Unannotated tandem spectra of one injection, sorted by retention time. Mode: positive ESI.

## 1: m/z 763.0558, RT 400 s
peak(125.000, 5) peak(184.073, 100) peak(185.076, 33) peak(186.077, 13)

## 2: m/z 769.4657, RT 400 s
peak(184.073, 27) peak(760.579, 100) peak(761.583, 6)

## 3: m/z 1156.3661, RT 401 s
peak(184.073, 16) peak(757.616, 69) peak(758.562, 19) peak(758.612, 41) peak(760.580, 100) peak(761.588, 13) peak(792.583, 15)

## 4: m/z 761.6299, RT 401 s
peak(125.000, 8) peak(184.073, 100) peak(185.076, 39) peak(759.138, 13)

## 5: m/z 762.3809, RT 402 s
peak(125.000, 5) peak(184.073, 100) peak(185.076, 20)

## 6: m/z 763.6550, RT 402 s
peak(184.073, 100) peak(185.076, 38) peak(186.077, 28)

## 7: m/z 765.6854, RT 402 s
peak(184.072, 52) peak(185.075, 21) peak(186.076, 35) peak(187.080, 7) peak(188.081, 6) peak(579.534, 15) peak(580.535, 100) peak(624.516, 7) peak(763.562, 8)

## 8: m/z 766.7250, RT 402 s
peak(184.071, 53) peak(581.534, 6) peak(625.514, 100)

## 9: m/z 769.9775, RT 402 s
peak(184.073, 67) peak(185.076, 8) peak(760.580, 100) peak(761.584, 98)

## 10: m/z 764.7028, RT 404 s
peak(184.073, 80) peak(185.076, 34) peak(186.077, 37) peak(187.081, 10) peak(579.530, 100) peak(760.580, 4)

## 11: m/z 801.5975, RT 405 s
peak(184.073, 23) peak(185.075, 6) peak(186.074, 3) peak(385.271, 4) peak(386.275, 3) peak(660.549, 3) peak(760.587, 2) peak(761.581, 3) peak(767.585, 1) peak(786.563, 3) peak(786.593, 14) peak(787.601, 6) peak(789.622, 1) peak(794.587, 3) peak(798.592, 12) peak(799.597, 3) peak(799.631, 2) peak(801.602, 100)

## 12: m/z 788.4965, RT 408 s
peak(184.074, 100) peak(185.077, 22) peak(186.078, 6)

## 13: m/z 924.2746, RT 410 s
peak(184.072, 10) peak(285.018, 19) peak(341.018, 47) peak(355.058, 14) peak(355.075, 41) peak(371.097, 37) peak(429.089, 100)

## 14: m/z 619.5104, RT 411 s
peak(241.088, 7) peak(297.147, 4) peak(353.209, 24) peak(507.381, 5) peak(535.417, 8) peak(547.418, 6) peak(563.433, 11) peak(563.458, 3) peak(619.512, 100)

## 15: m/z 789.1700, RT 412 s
peak(125.000, 5) peak(184.073, 100) peak(185.076, 31) peak(186.077, 12)

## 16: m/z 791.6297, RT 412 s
peak(125.001, 9) peak(184.073, 100) peak(185.075, 38) peak(186.077, 56) peak(187.080, 31) peak(788.599, 5)

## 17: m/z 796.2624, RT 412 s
peak(184.073, 23) peak(786.595, 70) peak(787.599, 100) peak(788.602, 54)

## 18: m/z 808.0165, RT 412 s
peak(184.073, 54) peak(185.075, 4) peak(786.594, 100) peak(787.598, 99) peak(788.606, 5)

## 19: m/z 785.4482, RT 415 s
peak(184.072, 100) peak(185.073, 9) peak(783.558, 4)

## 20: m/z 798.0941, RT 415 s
peak(184.073, 100) peak(185.076, 11) peak(625.507, 4) peak(749.502, 5) peak(786.595, 31) peak(787.599, 13) peak(788.599, 7) peak(789.608, 4)

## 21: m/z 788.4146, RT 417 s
peak(125.000, 5) peak(184.073, 100) peak(185.076, 19)

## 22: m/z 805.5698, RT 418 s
peak(184.074, 8) peak(185.077, 2) peak(447.285, 1) peak(502.326, 12) peak(504.315, 3) peak(506.361, 11) peak(603.527, 5) peak(604.521, 3) peak(663.436, 4) peak(664.268, 1) peak(665.450, 1) peak(765.465, 5) peak(775.621, 2) peak(786.591, 7) peak(787.610, 8) peak(788.615, 1) peak(789.602, 4) peak(805.568, 100)

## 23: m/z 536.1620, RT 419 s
peak(73.047, 4) peak(147.065, 9) peak(149.048, 10) peak(207.035, 5) peak(221.081, 4) peak(266.999, 5) peak(281.051, 100) peak(299.058, 17) peak(326.970, 50) peak(341.019, 19) peak(359.017, 8) peak(415.039, 23) peak(503.086, 6) peak(503.111, 22) peak(519.145, 48) peak(536.161, 88)

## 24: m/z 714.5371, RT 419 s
peak(337.270, 52) peak(378.274, 27) peak(573.497, 3) peak(573.519, 12) peak(714.537, 100)

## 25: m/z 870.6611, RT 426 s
peak(184.073, 13) peak(812.609, 100) peak(870.661, 20)

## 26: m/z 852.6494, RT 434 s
peak(184.072, 60) peak(186.071, 8) peak(355.061, 6) peak(371.088, 5) peak(429.099, 6) peak(763.619, 8) peak(792.496, 19) peak(794.602, 100) peak(849.948, 4)

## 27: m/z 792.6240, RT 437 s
peak(184.072, 15) peak(185.075, 3) peak(186.078, 5) peak(187.079, 2) peak(607.596, 1) peak(789.606, 1) peak(789.622, 1) peak(790.033, 1) peak(792.624, 100)

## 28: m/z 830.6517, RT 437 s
peak(184.072, 25) peak(772.611, 94) peak(772.645, 21) peak(801.109, 6) peak(830.644, 100)

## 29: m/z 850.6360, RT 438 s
peak(184.072, 18) peak(185.077, 4) peak(355.074, 2) peak(790.499, 25) peak(791.537, 2) peak(791.618, 2) peak(792.646, 3) peak(850.639, 100)

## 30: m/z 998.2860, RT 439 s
peak(223.059, 4) peak(267.003, 3) peak(281.047, 8) peak(297.088, 1) peak(299.066, 2) peak(341.019, 9) peak(355.070, 20) peak(359.027, 1) peak(371.097, 21) peak(415.033, 2) peak(429.086, 17) peak(445.116, 14) peak(503.108, 9) peak(519.144, 3) peak(651.143, 1) peak(667.172, 2) peak(963.243, 16) peak(998.283, 100)

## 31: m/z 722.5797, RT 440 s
peak(579.532, 10) peak(580.534, 23) peak(581.538, 100)

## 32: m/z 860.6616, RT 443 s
peak(184.076, 12) peak(265.251, 14) peak(403.349, 4) peak(405.272, 14) peak(427.352, 9) peak(441.273, 4) peak(441.294, 13) peak(543.359, 6) peak(677.517, 4) peak(677.557, 10) peak(759.564, 3) peak(773.616, 22) peak(773.651, 12) peak(800.611, 6) peak(801.500, 6) peak(801.530, 10) peak(801.544, 28) peak(860.659, 100)

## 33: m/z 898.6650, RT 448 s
peak(184.073, 12) peak(811.661, 6) peak(840.638, 40) peak(898.660, 100)

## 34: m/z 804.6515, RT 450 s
peak(184.075, 100) peak(185.071, 5) peak(185.080, 20) peak(186.078, 13) peak(361.267, 31) peak(387.293, 19) peak(413.261, 32) peak(413.288, 13) peak(414.254, 8) peak(414.278, 31) peak(418.302, 8) peak(444.319, 19) peak(444.345, 8) peak(510.362, 6) peak(663.565, 27) peak(746.594, 96) peak(786.649, 11) peak(787.615, 11)

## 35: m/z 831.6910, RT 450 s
peak(184.073, 26) peak(773.645, 17) peak(813.676, 1) peak(831.686, 100)

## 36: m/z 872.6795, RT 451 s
peak(184.073, 21) peak(814.627, 100)

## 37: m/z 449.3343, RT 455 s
peak(59.062, 88) peak(162.944, 5) peak(162.957, 8) peak(208.110, 5) peak(259.099, 8) peak(262.254, 12) peak(410.297, 31) peak(419.308, 100) peak(419.344, 8) peak(449.334, 61)

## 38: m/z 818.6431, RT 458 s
peak(184.074, 43) peak(185.074, 4) peak(186.080, 9) peak(638.595, 8) peak(759.521, 30) peak(760.558, 38) peak(760.581, 37) peak(760.610, 10) peak(814.659, 3) peak(814.683, 3) peak(818.647, 100)

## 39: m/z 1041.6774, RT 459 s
peak(219.174, 31) peak(456.241, 3) peak(468.248, 21) peak(570.305, 3) peak(570.324, 11) peak(648.368, 2) peak(652.257, 4) peak(670.266, 3) peak(674.400, 7) peak(726.339, 8) peak(752.463, 4) peak(782.386, 3) peak(788.481, 6) peak(825.552, 20) peak(892.579, 15) peak(899.542, 10) peak(904.584, 3) peak(1041.689, 100)

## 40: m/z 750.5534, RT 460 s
peak(88.113, 15) peak(184.072, 9) peak(185.082, 4) peak(750.553, 100)

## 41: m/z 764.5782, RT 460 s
peak(102.130, 13) peak(184.074, 17) peak(186.079, 3) peak(579.529, 49) peak(579.551, 15) peak(764.576, 100)

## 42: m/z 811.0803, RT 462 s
peak(184.074, 18) peak(626.571, 15) peak(627.584, 62) peak(648.646, 5) peak(750.557, 4) peak(751.574, 100) peak(808.047, 5)

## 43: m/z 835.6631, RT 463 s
peak(652.595, 16) peak(776.587, 28) peak(835.659, 100)

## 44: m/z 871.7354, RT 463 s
peak(184.073, 18) peak(813.679, 100) peak(871.726, 12)

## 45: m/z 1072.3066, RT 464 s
peak(221.082, 1) peak(223.068, 1) peak(266.998, 1) peak(281.052, 3) peak(285.013, 1) peak(341.023, 2) peak(355.067, 19) peak(371.100, 15) peak(429.085, 11) peak(445.120, 13) peak(503.093, 2) peak(503.110, 1) peak(519.130, 2) peak(577.104, 1) peak(1037.255, 6) peak(1037.275, 2) peak(1037.299, 3) peak(1072.301, 100)

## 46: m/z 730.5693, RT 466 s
peak(339.287, 54) peak(392.291, 26) peak(589.556, 15) peak(712.555, 3) peak(730.569, 100)

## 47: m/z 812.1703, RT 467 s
peak(184.074, 100) peak(626.576, 11) peak(628.585, 31) peak(630.619, 5) peak(652.584, 12) peak(653.589, 4) peak(750.566, 14) peak(751.572, 24) peak(752.581, 56) peak(776.564, 5) peak(776.597, 14) peak(777.592, 5) peak(787.658, 41) peak(788.664, 25) peak(809.647, 70) peak(810.654, 29) peak(812.159, 34)

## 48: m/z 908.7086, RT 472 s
peak(184.072, 10) peak(850.663, 100) peak(908.707, 11)

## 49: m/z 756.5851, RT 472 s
peak(322.344, 3) peak(337.271, 55) peak(420.323, 28) peak(460.273, 3) peak(615.566, 23) peak(756.582, 100)

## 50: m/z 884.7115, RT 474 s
peak(184.073, 14) peak(824.663, 21) peak(826.661, 100) peak(876.679, 5)

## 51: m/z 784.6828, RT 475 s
peak(184.073, 5) peak(264.267, 29) peak(586.586, 14) peak(604.599, 49) peak(622.610, 6) peak(766.650, 100)

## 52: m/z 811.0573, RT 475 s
peak(264.268, 30) peak(612.604, 14) peak(630.615, 47) peak(648.624, 6) peak(792.665, 100)

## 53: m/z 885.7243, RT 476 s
peak(184.072, 14) peak(825.669, 30) peak(826.662, 5) peak(827.674, 100) peak(885.725, 4)

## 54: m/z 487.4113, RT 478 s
peak(95.083, 4) peak(151.073, 12) peak(165.088, 49) peak(175.072, 8) peak(177.091, 27) peak(179.072, 22) peak(191.108, 24) peak(203.106, 39) peak(205.123, 20) peak(357.061, 8) peak(399.321, 4) peak(399.359, 16) peak(427.351, 76) peak(427.369, 14) peak(429.378, 13) peak(445.352, 48) peak(457.818, 4) peak(487.413, 100)

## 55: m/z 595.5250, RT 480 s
peak(69.070, 5) peak(236.236, 5) peak(236.250, 6) peak(237.237, 9) peak(257.245, 5) peak(264.266, 39) peak(265.270, 34) peak(282.283, 5) peak(313.275, 80) peak(339.288, 45) peak(369.356, 4) peak(547.571, 8) peak(576.570, 16) peak(577.520, 81) peak(577.568, 100) peak(595.523, 69)

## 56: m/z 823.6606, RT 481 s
peak(640.595, 15) peak(764.586, 26) peak(823.660, 100)

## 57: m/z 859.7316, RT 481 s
peak(184.073, 32) peak(801.679, 100)

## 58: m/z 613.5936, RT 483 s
peak(313.273, 16) peak(314.276, 18) peak(339.288, 17) peak(340.292, 21) peak(577.514, 5) peak(578.519, 100)

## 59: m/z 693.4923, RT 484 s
peak(321.212, 33) peak(377.231, 5) peak(633.468, 39) peak(633.488, 16) peak(693.489, 100)

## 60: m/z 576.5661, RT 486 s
peak(102.132, 3) peak(224.243, 4) peak(236.234, 42) peak(254.239, 4) peak(254.256, 3) peak(264.264, 16) peak(496.421, 3) peak(558.543, 22) peak(559.454, 9) peak(576.569, 100)

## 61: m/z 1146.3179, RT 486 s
peak(221.084, 1) peak(223.064, 1) peak(266.995, 1) peak(281.051, 3) peak(297.089, 1) peak(339.291, 1) peak(341.019, 3) peak(355.069, 13) peak(371.100, 12) peak(415.036, 1) peak(429.087, 10) peak(445.120, 9) peak(503.106, 4) peak(519.136, 2) peak(577.115, 1) peak(1095.257, 1) peak(1111.282, 11) peak(1146.316, 100)

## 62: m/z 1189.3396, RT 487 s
peak(59.065, 1) peak(369.347, 2) peak(475.408, 7) peak(488.416, 4) peak(490.426, 3) peak(566.545, 2) peak(576.542, 1) peak(576.570, 11) peak(577.528, 5) peak(594.579, 17) peak(620.607, 2) peak(622.599, 2) peak(638.571, 3) peak(642.587, 2) peak(644.543, 1) peak(839.613, 1) peak(878.662, 1) peak(1189.347, 100)

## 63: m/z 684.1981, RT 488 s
peak(207.033, 2) peak(221.083, 6) peak(225.040, 2) peak(266.998, 2) peak(281.050, 4) peak(295.101, 2) peak(341.017, 20) peak(355.069, 16) peak(359.024, 4) peak(400.980, 3) peak(429.086, 35) peak(474.999, 2) peak(489.053, 2) peak(684.197, 100)

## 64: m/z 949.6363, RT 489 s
peak(199.074, 3) peak(219.174, 37) peak(255.137, 14) peak(311.199, 12) peak(658.385, 2) peak(708.357, 2) peak(764.421, 7) peak(820.484, 18) peak(876.543, 24) peak(889.622, 4) peak(932.603, 20) peak(949.628, 100)

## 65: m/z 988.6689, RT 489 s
peak(199.074, 8) peak(219.174, 39) peak(255.138, 36) peak(311.199, 43) peak(367.268, 6) peak(423.321, 6) peak(764.420, 5) peak(820.481, 20) peak(876.542, 54) peak(932.609, 100) peak(988.664, 24)

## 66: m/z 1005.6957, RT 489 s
peak(199.073, 3) peak(219.173, 24) peak(255.136, 25) peak(311.200, 34) peak(367.260, 6) peak(423.324, 4) peak(764.421, 5) peak(820.484, 12) peak(876.547, 29) peak(932.606, 51) peak(988.670, 8) peak(1005.693, 100)

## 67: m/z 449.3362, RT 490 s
peak(59.063, 100) peak(222.793, 5) peak(222.897, 19) peak(227.173, 5) peak(248.924, 21) peak(449.340, 93)

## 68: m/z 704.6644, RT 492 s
peak(59.061, 15) peak(59.073, 4) peak(184.073, 33) peak(185.077, 5) peak(589.523, 4) peak(704.658, 100)

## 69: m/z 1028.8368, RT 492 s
peak(261.149, 9) peak(279.160, 10) peak(339.273, 11) peak(341.328, 25) peak(391.280, 100) peak(603.519, 69) peak(603.548, 54) peak(638.570, 66) peak(839.694, 6) peak(1028.832, 37)

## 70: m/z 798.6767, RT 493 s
peak(250.252, 4) peak(264.267, 21) peak(391.284, 12) peak(588.608, 4) peak(600.605, 14) peak(618.615, 49) peak(636.625, 8) peak(780.665, 100) peak(798.669, 63)

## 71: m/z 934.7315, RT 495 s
peak(184.073, 9) peak(816.701, 15) peak(876.676, 100) peak(934.725, 14)

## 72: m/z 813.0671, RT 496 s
peak(124.999, 5) peak(184.073, 100) peak(185.075, 5) peak(264.270, 14) peak(266.285, 4) peak(278.281, 11) peak(614.611, 10) peak(614.620, 4) peak(632.626, 38) peak(634.635, 6) peak(650.642, 11) peak(787.584, 14) peak(794.673, 49) peak(808.550, 9) peak(809.630, 33)

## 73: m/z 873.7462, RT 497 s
peak(184.073, 18) peak(815.694, 100) peak(873.748, 13)

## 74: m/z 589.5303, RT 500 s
peak(59.063, 30) peak(369.353, 41) peak(370.352, 100) peak(427.360, 5)

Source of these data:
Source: Homo sapiens
Clinical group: control
Material: plasma
Dataset: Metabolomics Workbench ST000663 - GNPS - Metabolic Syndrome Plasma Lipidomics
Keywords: Metabolomics Workbench, ST000663, MS analysis
Accession: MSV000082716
